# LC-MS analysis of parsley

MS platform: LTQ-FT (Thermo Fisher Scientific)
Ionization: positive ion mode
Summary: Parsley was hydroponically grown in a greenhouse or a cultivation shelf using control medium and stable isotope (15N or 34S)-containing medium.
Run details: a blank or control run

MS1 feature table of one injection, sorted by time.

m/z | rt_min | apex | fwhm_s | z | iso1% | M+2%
1057.298 | 103.71 | 7.3e3 | 38 | - | - | -
764.538 | 103.71 | 6.0e3 | 40 | - | - | -
584.328 | 103.71 | 5.9e3 | 88 | - | - | -
412.254 | 103.71 | 5.9e3 | 44 | - | - | -
552.338 | 103.71 | 5.4e3 | 25 | - | - | -
629.315 | 103.71 | 4.8e3 | 19 | - | - | -
488.270 | 103.71 | 4.7e3 | 40 | - | - | -
672.507 | 103.71 | 4.7e3 | 29 | - | - | -
789.306 | 103.75 | 9.9e3 | 23 | - | - | -
446.275 | 103.75 | 7.8e3 | 100 | - | - | -
461.236 | 103.75 | 7.4e3 | 63 | - | - | -
450.224 | 103.75 | 5.4e3 | 27 | - | - | -
592.371 | 103.75 | 4.4e3 | 27 | - | - | -
513.268 | 103.78 | 9.5e3 | 21 | - | - | -
570.474 | 103.78 | 7.6e3 | 80 | - | - | -
920.859 | 103.78 | 7.6e3 | 15 | - | - | -
334.865 | 103.78 | 6.3e3 | 19 | - | - | -
374.303 | 103.78 | 5.5e3 | 10 | - | - | -
442.032 | 103.78 | 5.3e3 | 10 | - | - | -
396.223 | 103.78 | 5.0e3 | 27 | - | - | -
520.348 | 103.78 | 4.9e3 | 17 | - | - | -
546.313 | 103.78 | 4.7e3 | 52 | - | - | -
224.186 | 103.78 | 4.7e3 | 19 | - | - | -
627.299 | 103.78 | 4.7e3 | 25 | - | - | -
627.335 | 103.78 | 4.6e3 | 29 | - | - | -
425.215 | 103.82 | 7.4e3 | 124 | - | - | -
490.265 | 103.82 | 6.8e3 | 29 | - | - | -
635.450 | 103.82 | 5.5e3 | 27 | - | - | -
488.286 | 103.82 | 4.8e3 | 21 | - | - | -
249.206 | 103.85 | 8.8e3 | 23 | - | - | -
459.220 | 103.85 | 8.5e3 | 134 | - | - | -
356.464 | 103.85 | 7.8e3 | 25 | - | - | -
453.210 | 103.85 | 6.3e3 | 52 | - | - | -
626.375 | 103.85 | 4.6e3 | 27 | - | - | -
411.199 | 103.85 | 4.6e3 | 10 | - | - | -
613.321 | 103.85 | 4.5e3 | 17 | - | - | -
427.194 | 103.85 | 4.3e3 | 19 | - | - | -
584.489 | 103.88 | 5.9e3 | 31 | - | - | -
518.296 | 103.88 | 5.7e3 | 8 | - | - | -
450.322 | 103.88 | 5.5e3 | 31 | - | - | -
469.205 | 103.88 | 5.4e3 | 38 | - | - | -
584.475 | 103.88 | 5.4e3 | 17 | - | - | -
564.277 | 103.88 | 4.7e3 | 19 | - | - | -
646.489 | 103.88 | 4.5e3 | 33 | - | - | -
480.280 | 103.92 | 9.3e3 | 90 | - | - | -
461.360 | 103.92 | 8.3e3 | 61 | - | - | -
508.276 | 103.92 | 6.8e3 | 40 | - | - | -
1221.347 | 103.92 | 6.3e3 | 35 | - | - | -
562.359 | 103.92 | 6.1e3 | 40 | - | - | -
588.447 | 103.92 | 5.9e3 | 21 | - | - | -
229.141 | 103.92 | 5.8e3 | 56 | - | - | -
514.447 | 103.92 | 5.7e3 | 27 | - | - | -
520.276 | 103.92 | 5.6e3 | 61 | - | - | -
646.526 | 103.92 | 5.5e3 | 40 | - | - | -
457.204 | 103.92 | 5.5e3 | 25 | - | - | -
591.299 | 103.92 | 5.2e3 | 17 | - | - | -
644.473 | 103.92 | 5.0e3 | 15 | - | - | -
509.236 | 103.92 | 5.0e3 | 33 | - | - | -
498.292 | 103.92 | 4.9e3 | 23 | - | - | -
542.479 | 103.92 | 4.9e3 | 13 | - | - | -
552.302 | 103.92 | 4.7e3 | 15 | - | - | -
612.519 | 103.92 | 4.4e3 | 29 | - | - | -
278.248 | 103.95 | 9.9e3 | 149 | - | - | -
478.302 | 103.95 | 8.6e3 | 134 | - | - | -
381.045 | 103.95 | 8.3e3 | 80 | - | - | -
334.860 | 103.95 | 8.3e3 | 19 | - | - | -
760.579 | 103.95 | 7.8e3 | 15 | - | - | -
362.217 | 103.95 | 7.5e3 | 98 | - | - | -
658.489 | 103.95 | 6.6e3 | 13 | - | - | -
680.385 | 103.95 | 6.1e3 | 23 | - | - | -
412.254 | 103.95 | 5.3e3 | 25 | - | - | -
702.516 | 103.95 | 4.9e3 | 21 | - | - | -
616.354 | 103.95 | 4.8e3 | 19 | - | - | -
558.437 | 103.95 | 4.8e3 | 59 | - | - | -
465.246 | 103.95 | 4.5e3 | 17 | - | - | -
366.212 | 103.95 | 4.3e3 | 17 | - | - | -
1227.791 | 103.99 | 9.0e3 | 42 | - | - | -
526.286 | 103.99 | 6.6e3 | 40 | - | - | -
387.199 | 103.99 | 5.1e3 | 29 | - | - | -
402.249 | 103.99 | 4.6e3 | 19 | - | - | -
511.252 | 104.02 | 7.6e3 | 67 | - | - | -
556.458 | 104.02 | 6.8e3 | 75 | - | - | -
516.232 | 104.02 | 6.5e3 | 29 | - | - | -
571.273 | 104.02 | 5.9e3 | 29 | - | - | -
1147.331 | 104.02 | 5.9e3 | 63 | - | - | -
626.500 | 104.02 | 5.8e3 | 71 | - | - | -
494.260 | 104.02 | 5.1e3 | 77 | - | - | -
497.273 | 104.02 | 5.0e3 | 61 | - | - | -
443.225 | 104.06 | 9.0e3 | 44 | - | - | -
455.225 | 104.06 | 8.5e3 | 50 | - | - | -
594.349 | 104.06 | 6.8e3 | 59 | - | - | -
750.989 | 104.06 | 5.3e3 | 25 | - | - | -
553.263 | 104.06 | 4.6e3 | 29 | - | - | -
499.252 | 104.09 | 8.9e3 | 180 | - | - | -
439.231 | 104.09 | 6.8e3 | 21 | - | - | -
477.231 | 104.09 | 4.9e3 | 19 | - | - | -
420.223 | 104.09 | 4.9e3 | 19 | - | - | -
441.210 | 104.13 | 7.7e3 | 75 | - | - | -
1148.328 | 104.13 | 7.4e3 | 69 | - | - | -
844.088 | 104.13 | 7.1e3 | 29 | - | - | -
472.400 | 104.13 | 6.1e3 | 30 | - | - | -
476.322 | 104.13 | 5.7e3 | 27 | - | - | -
522.328 | 104.13 | 5.6e3 | 10 | - | - | -
670.527 | 104.13 | 5.5e3 | 36 | - | - | -
682.635 | 104.13 | 5.1e3 | 34 | - | - | -
606.385 | 104.13 | 4.4e3 | 27 | - | - | -
534.292 | 104.16 | 7.2e3 | 113 | - | - | -
552.338 | 104.16 | 6.8e3 | 25 | - | - | -
399.199 | 104.16 | 6.0e3 | 65 | - | - | -
518.442 | 104.16 | 5.2e3 | 23 | - | - | -
576.339 | 104.16 | 5.0e3 | 75 | - | - | -
413.179 | 104.16 | 4.7e3 | 19 | - | - | -
272.192 | 104.16 | 4.6e3 | 59 | - | - | -
716.552 | 104.20 | 8.4e3 | 13 | - | - | -
504.317 | 104.20 | 7.3e3 | 103 | - | - | -
1112.761 | 104.20 | 6.8e3 | 19 | - | - | -
381.047 | 104.20 | 6.2e3 | 13 | - | - | -
548.343 | 104.20 | 6.2e3 | 40 | - | - | -
440.249 | 104.20 | 6.0e3 | 34 | - | - | -
517.594 | 104.20 | 5.8e3 | 44 | - | - | -
642.370 | 104.20 | 5.4e3 | 17 | - | - | -
586.344 | 104.20 | 5.1e3 | 63 | - | - | -
470.260 | 104.20 | 5.1e3 | 50 | - | - | -
510.327 | 104.20 | 4.7e3 | 34 | - | - | -
437.215 | 104.20 | 4.4e3 | 17 | - | - | -
632.438 | 104.23 | 9.6e3 | 30 | - | - | -
526.323 | 104.23 | 7.8e3 | 34 | - | - | -
414.234 | 104.23 | 5.6e3 | 99 | - | - | -
604.370 | 104.23 | 4.4e3 | 17 | - | - | -
497.236 | 104.27 | 7.0e3 | 147 | - | - | -
1146.327 | 104.27 | 6.5e3 | 59 | - | - | -
403.194 | 104.27 | 6.5e3 | 69 | - | - | -
628.196 | 104.27 | 6.1e3 | 111 | - | - | -
481.779 | 104.27 | 5.9e3 | 76 | - | - | -
714.589 | 104.27 | 5.4e3 | 19 | - | - | -
496.312 | 104.27 | 4.9e3 | 25 | - | - | -
324.202 | 104.27 | 4.5e3 | 23 | - | - | -
552.499 | 104.30 | 9.6e3 | 23 | - | - | -
492.317 | 104.30 | 7.0e3 | 124 | - | - | -
612.520 | 104.30 | 5.4e3 | 15 | - | - | -
602.463 | 104.30 | 5.0e3 | 17 | - | - | -
658.490 | 104.30 | 4.8e3 | 29 | - | - | -
672.541 | 104.30 | 4.6e3 | 15 | - | - | -
727.511 | 104.34 | 7.1e3 | 63 | - | - | -
630.458 | 104.34 | 6.2e3 | 27 | - | - | -
624.359 | 104.34 | 6.0e3 | 34 | - | - | -
488.320 | 104.34 | 5.7e3 | 17 | - | - | -
728.570 | 104.34 | 5.3e3 | 23 | - | - | -
456.280 | 104.34 | 4.6e3 | 15 | - | - | -
544.421 | 104.34 | 4.2e3 | 13 | - | - | -
616.479 | 104.37 | 7.6e3 | 36 | - | - | -
409.257 | 104.37 | 7.5e3 | 23 | - | - | -
426.234 | 104.37 | 7.2e3 | 40 | - | - | -
329.157 | 104.37 | 6.4e3 | 53 | - | - | -
558.437 | 104.37 | 5.5e3 | 25 | - | - | -
610.381 | 104.37 | 4.9e3 | 25 | - | - | -
387.199 | 104.37 | 4.8e3 | 21 | - | - | -
436.291 | 104.37 | 4.6e3 | 29 | - | - | -
531.278 | 104.37 | 4.5e3 | 28 | - | - | -
611.605 | 104.41 | 9.7e3 | 262 | - | - | -
482.425 | 104.41 | 9.0e3 | 57 | - | - | -
364.233 | 104.41 | 7.0e3 | 73 | - | - | -
529.262 | 104.41 | 6.9e3 | 27 | - | - | -
427.230 | 104.41 | 6.1e3 | 21 | - | - | -
626.573 | 104.41 | 5.5e3 | 38 | - | - | -
514.447 | 104.41 | 5.5e3 | 36 | - | - | -
598.344 | 104.41 | 5.3e3 | 46 | - | - | -
509.235 | 104.41 | 5.1e3 | 15 | - | - | -
522.327 | 104.41 | 5.0e3 | 15 | - | - | -
654.370 | 104.41 | 4.7e3 | 27 | - | - | -
404.264 | 104.41 | 4.4e3 | 34 | - | - | -
792.443 | 104.45 | 8.5e3 | 138 | - | - | -
957.126 | 104.45 | 6.4e3 | 42 | - | - | -
658.526 | 104.45 | 5.9e3 | 67 | - | - | -
844.087 | 104.45 | 5.9e3 | 13 | - | - | -
616.355 | 104.45 | 5.5e3 | 17 | - | - | -
513.231 | 104.45 | 5.4e3 | 27 | - | - | -
620.328 | 104.45 | 5.1e3 | 38 | - | - | -
837.559 | 104.45 | 5.0e3 | 25 | - | - | -
618.386 | 104.45 | 4.5e3 | 17 | - | - | -
592.370 | 104.45 | 4.5e3 | 21 | - | - | -
920.828 | 104.48 | 9.5e3 | 36 | - | - | -
776.234 | 104.48 | 8.3e3 | 73 | - | - | -
336.202 | 104.48 | 8.1e3 | 69 | - | - | -
570.473 | 104.48 | 7.1e3 | 57 | - | - | -
471.220 | 104.48 | 7.0e3 | 122 | - | - | -
515.247 | 104.48 | 6.3e3 | 57 | - | - | -
622.381 | 104.48 | 6.2e3 | 71 | - | - | -
457.241 | 104.48 | 6.0e3 | 57 | - | - | -
394.652 | 104.48 | 5.9e3 | 15 | - | - | -
474.270 | 104.48 | 5.4e3 | 42 | - | - | -
1220.352 | 104.48 | 5.1e3 | 19 | - | - | -
800.628 | 104.48 | 4.9e3 | 13 | - | - | -
559.886 | 104.48 | 4.8e3 | 17 | - | - | -
502.302 | 104.52 | 8.7e3 | 9 | - | - | -
439.230 | 104.52 | 8.2e3 | 10 | - | - | -
397.183 | 104.52 | 7.6e3 | 105 | - | - | -
558.313 | 104.52 | 6.5e3 | 138 | - | - | -
378.212 | 104.52 | 6.4e3 | 88 | - | - | -
564.277 | 104.52 | 6.4e3 | 29 | - | - | -
396.223 | 104.52 | 6.0e3 | 38 | - | - | -
598.468 | 104.52 | 5.8e3 | 17 | - | - | -
460.291 | 104.52 | 5.4e3 | 36 | - | - | -
612.484 | 104.52 | 5.3e3 | 12 | - | - | -
638.376 | 104.52 | 5.0e3 | 42 | - | - | -
615.336 | 104.52 | 4.8e3 | 27 | - | - | -
615.300 | 104.52 | 4.6e3 | 19 | - | - | -
728.608 | 104.52 | 4.4e3 | 17 | - | - | -
537.536 | 104.55 | 9.5e3 | 82 | - | - | -
381.049 | 104.55 | 8.4e3 | 21 | - | - | -
422.239 | 104.55 | 8.1e3 | 25 | - | - | -
425.014 | 104.55 | 7.1e3 | 19 | - | - | -
640.588 | 104.55 | 6.4e3 | 81 | - | - | -
745.541 | 104.55 | 6.0e3 | 44 | - | - | -
584.489 | 104.55 | 5.8e3 | 48 | - | - | -
482.297 | 104.55 | 5.3e3 | 19 | - | - | -
382.244 | 104.55 | 5.0e3 | 10 | - | - | -
536.343 | 104.55 | 4.9e3 | 25 | - | - | -
353.157 | 104.55 | 4.7e3 | 11 | - | - | -
476.286 | 104.59 | 9.2e3 | 29 | - | - | -
938.866 | 104.59 | 9.1e3 | 90 | - | - | -
380.228 | 104.59 | 8.5e3 | 173 | - | - | -
590.354 | 104.59 | 5.0e3 | 86 | - | - | -
434.239 | 104.62 | 9.4e3 | 40 | - | - | -
642.531 | 104.62 | 8.2e3 | 80 | - | - | -
464.250 | 104.62 | 7.2e3 | 68 | - | - | -
404.228 | 104.62 | 6.2e3 | 44 | - | - | -
750.989 | 104.62 | 5.9e3 | 14 | - | - | -
381.189 | 104.62 | 5.6e3 | 84 | - | - | -
1294.366 | 104.62 | 5.6e3 | 12 | - | - | -
598.505 | 104.62 | 5.4e3 | 27 | - | - | -
627.299 | 104.62 | 5.4e3 | 21 | - | - | -
614.339 | 104.62 | 4.6e3 | 14 | - | - | -
789.274 | 104.65 | 8.9e3 | 13 | - | - | -
1227.735 | 104.65 | 8.5e3 | 14 | - | - | -
628.479 | 104.65 | 8.3e3 | 29 | - | - | -
542.318 | 104.65 | 8.2e3 | 128 | - | - | -
381.038 | 104.65 | 7.5e3 | 8 | - | - | -
564.339 | 104.65 | 7.3e3 | 117 | - | - | -
425.007 | 104.65 | 6.8e3 | 38 | - | - | -
532.312 | 104.65 | 6.2e3 | 38 | - | - | -
700.538 | 104.65 | 5.4e3 | 29 | - | - | -
640.354 | 104.65 | 4.5e3 | 23 | - | - | -
555.278 | 104.69 | 7.2e3 | 84 | - | - | -
626.500 | 104.69 | 7.0e3 | 36 | - | - | -
477.231 | 104.69 | 5.8e3 | 23 | - | - | -
572.489 | 104.69 | 5.7e3 | 48 | - | - | -
224.186 | 104.69 | 5.7e3 | 34 | - | - | -
604.369 | 104.69 | 5.6e3 | 19 | - | - | -
526.447 | 104.69 | 5.4e3 | 40 | - | - | -
542.442 | 104.69 | 5.2e3 | 25 | - | - | -
612.520 | 104.69 | 5.1e3 | 17 | - | - | -
571.273 | 104.69 | 4.9e3 | 23 | - | - | -
700.573 | 104.69 | 4.6e3 | 19 | - | - | -
553.298 | 104.69 | 4.5e3 | 14 | - | - | -
582.349 | 104.72 | 9.7e3 | 29 | - | - | -
572.452 | 104.72 | 7.3e3 | 17 | - | - | -
497.273 | 104.72 | 6.8e3 | 38 | - | - | -
596.329 | 104.72 | 6.6e3 | 67 | - | - | -
538.323 | 104.72 | 6.4e3 | 65 | - | - | -
1146.330 | 104.72 | 6.1e3 | 31 | - | - | -
418.244 | 104.72 | 5.9e3 | 109 | - | - | -
625.319 | 104.72 | 5.3e3 | 17 | - | - | -
127.337 | 104.72 | 5.3e3 | 23 | - | - | -
533.258 | 104.72 | 4.6e3 | 15 | - | - | -
668.619 | 104.72 | 4.5e3 | 21 | - | - | -
569.294 | 104.72 | 4.2e3 | 25 | - | - | -
618.422 | 104.72 | 4.2e3 | 21 | - | - | -
492.281 | 104.76 | 9.2e3 | 23 | - | - | -
958.401 | 104.76 | 5.9e3 | 10 | - | - | -
558.474 | 104.76 | 5.6e3 | 19 | - | - | -
539.283 | 104.76 | 5.2e3 | 27 | - | - | -
496.400 | 104.76 | 4.2e3 | 17 | - | - | -
592.334 | 104.79 | 9.1e3 | 27 | - | - | -
614.500 | 104.79 | 8.7e3 | 73 | - | - | -
480.813 | 104.79 | 7.7e3 | 46 | - | - | -
348.202 | 104.79 | 7.2e3 | 53 | - | - | -
564.720 | 104.79 | 7.0e3 | 53 | - | - | -
960.962 | 104.79 | 6.2e3 | 21 | - | - | -
541.298 | 104.79 | 6.1e3 | 15 | - | - | -
516.232 | 104.79 | 5.7e3 | 39 | - | - | -
602.339 | 104.79 | 5.5e3 | 69 | - | - | -
728.567 | 104.79 | 5.4e3 | 19 | - | - | -
474.306 | 104.79 | 5.3e3 | 21 | - | - | -
540.463 | 104.79 | 5.2e3 | 21 | - | - | -
587.305 | 104.79 | 5.1e3 | 46 | - | - | -
505.387 | 104.79 | 5.1e3 | 46 | - | - | -
500.395 | 104.79 | 5.1e3 | 21 | - | - | -
744.563 | 104.79 | 4.9e3 | 15 | - | - | -
381.055 | 104.79 | 4.3e3 | 33 | - | - | -
469.241 | 104.79 | 4.2e3 | 25 | - | - | -
448.255 | 104.83 | 8.9e3 | 15 | - | - | -
381.051 | 104.83 | 8.7e3 | 28 | - | - | -
536.307 | 104.83 | 8.5e3 | 15 | - | - | -
920.851 | 104.83 | 8.4e3 | 24 | - | - | -
420.222 | 104.83 | 7.0e3 | 17 | - | - | -
482.260 | 104.83 | 6.9e3 | 42 | - | - | -
1221.349 | 104.83 | 6.6e3 | 34 | 1 | 100 | -
462.270 | 104.83 | 6.4e3 | 33 | - | - | -
1112.753 | 104.83 | 6.3e3 | 21 | - | - | -
516.726 | 104.83 | 6.1e3 | 17 | - | - | -
488.286 | 104.83 | 5.7e3 | 50 | - | - | -
559.887 | 104.83 | 5.6e3 | 15 | - | - | -
352.197 | 104.83 | 5.6e3 | 27 | - | - | -
460.254 | 104.83 | 5.6e3 | 29 | - | - | -
586.343 | 104.83 | 5.3e3 | 23 | - | - | -
388.233 | 104.83 | 5.1e3 | 17 | - | - | -
538.286 | 104.83 | 5.0e3 | 27 | - | - | -
481.779 | 104.83 | 4.8e3 | 19 | - | - | -
468.281 | 104.86 | 9.6e3 | 15 | - | - | -
502.301 | 104.86 | 9.1e3 | 15 | - | - | -
459.220 | 104.86 | 7.8e3 | 13 | - | - | -
385.183 | 104.86 | 7.7e3 | 86 | - | - | -
517.594 | 104.86 | 7.1e3 | 35 | - | - | -
528.427 | 104.86 | 6.3e3 | 29 | - | - | -
714.589 | 104.86 | 5.9e3 | 13 | - | - | -
381.060 | 104.86 | 5.7e3 | 20 | - | - | -
620.365 | 104.86 | 5.1e3 | 48 | - | - | -
494.260 | 104.86 | 4.9e3 | 8 | - | - | -
414.234 | 104.86 | 4.6e3 | 19 | - | - | -
546.328 | 104.86 | 4.6e3 | 15 | - | - | -
334.864 | 104.90 | 7.2e3 | 20 | - | - | -
425.018 | 104.90 | 7.0e3 | 18 | - | - | -
408.259 | 104.90 | 6.3e3 | 50 | - | - | -
1147.330 | 104.90 | 6.0e3 | 38 | - | - | -
564.302 | 104.90 | 5.1e3 | 44 | - | - | -
190.527 | 104.90 | 4.9e3 | 8 | - | - | -
412.254 | 104.90 | 4.7e3 | 19 | - | - | -
364.197 | 104.90 | 4.5e3 | 15 | - | - | -
381.045 | 104.93 | 8.4e3 | 13 | - | - | -
476.292 | 104.93 | 6.9e3 | 8 | - | - | -
425.011 | 104.93 | 6.8e3 | 13 | - | - | -
424.254 | 104.93 | 6.3e3 | 134 | - | - | -
594.313 | 104.93 | 5.8e3 | 17 | - | - | -
672.542 | 104.93 | 5.3e3 | 23 | - | - | -
315.724 | 104.93 | 5.1e3 | 13 | - | - | -
1369.392 | 104.93 | 4.8e3 | 10 | - | - | -
789.295 | 104.97 | 9.5e3 | 6 | - | - | -
356.463 | 104.97 | 7.9e3 | 21 | - | - | -
482.425 | 104.97 | 6.8e3 | 20 | - | - | -
334.858 | 104.97 | 6.1e3 | 13 | - | - | -
397.216 | 105.09 | 5.7e3 | 11 | - | - | -
224.012 | 105.13 | 9.7e3 | 9 | - | - | -
480.458 | 105.13 | 9.1e3 | 56 | - | - | -
613.915 | 105.13 | 8.9e3 | 22 | - | - | -
690.651 | 105.13 | 7.7e3 | 8 | - | - | -
522.348 | 105.13 | 5.8e3 | 8 | - | - | -
409.280 | 105.13 | 5.3e3 | 12 | - | - | -
410.223 | 105.13 | 5.2e3 | 10 | - | - | -
436.342 | 105.13 | 4.9e3 | 8 | - | - | -
239.081 | 105.16 | 6.3e3 | 18 | - | - | -
536.206 | 105.16 | 6.1e3 | 15 | - | - | -
258.983 | 105.16 | 5.4e3 | 10 | - | - | -
284.911 | 105.16 | 4.7e3 | 9 | - | - | -
650.000 | 105.20 | 9.5e3 | 15 | - | - | -
526.193 | 105.20 | 8.6e3 | 30 | - | - | -
480.438 | 105.20 | 6.8e3 | 18 | - | - | -
552.499 | 105.20 | 5.2e3 | 10 | - | - | -
279.159 | 105.20 | 4.5e3 | 17 | - | - | -
442.003 | 105.20 | 4.2e3 | 16 | - | - | -
411.243 | 105.27 | 1.0e4 | 16 | - | - | -
397.191 | 105.27 | 9.0e3 | 15 | - | - | -
552.515 | 105.27 | 8.4e3 | 20 | - | - | -
690.639 | 105.27 | 8.3e3 | 22 | - | - | -
1221.991 | 105.27 | 7.0e3 | 27 | - | - | -
803.543 | 105.27 | 5.8e3 | 27 | 1 | 61 | -
1421.979 | 105.27 | 5.5e3 | 30 | - | - | -
443.215 | 105.27 | 5.4e3 | 17 | - | - | -
425.222 | 105.27 | 4.8e3 | 24 | - | - | -
1321.985 | 105.30 | 9.8e3 | 27 | - | - | -
607.425 | 105.30 | 6.0e3 | 20 | - | - | -
439.274 | 105.30 | 5.5e3 | 15 | - | - | -
650.008 | 105.46 | 5.1e3 | 12 | - | - | -
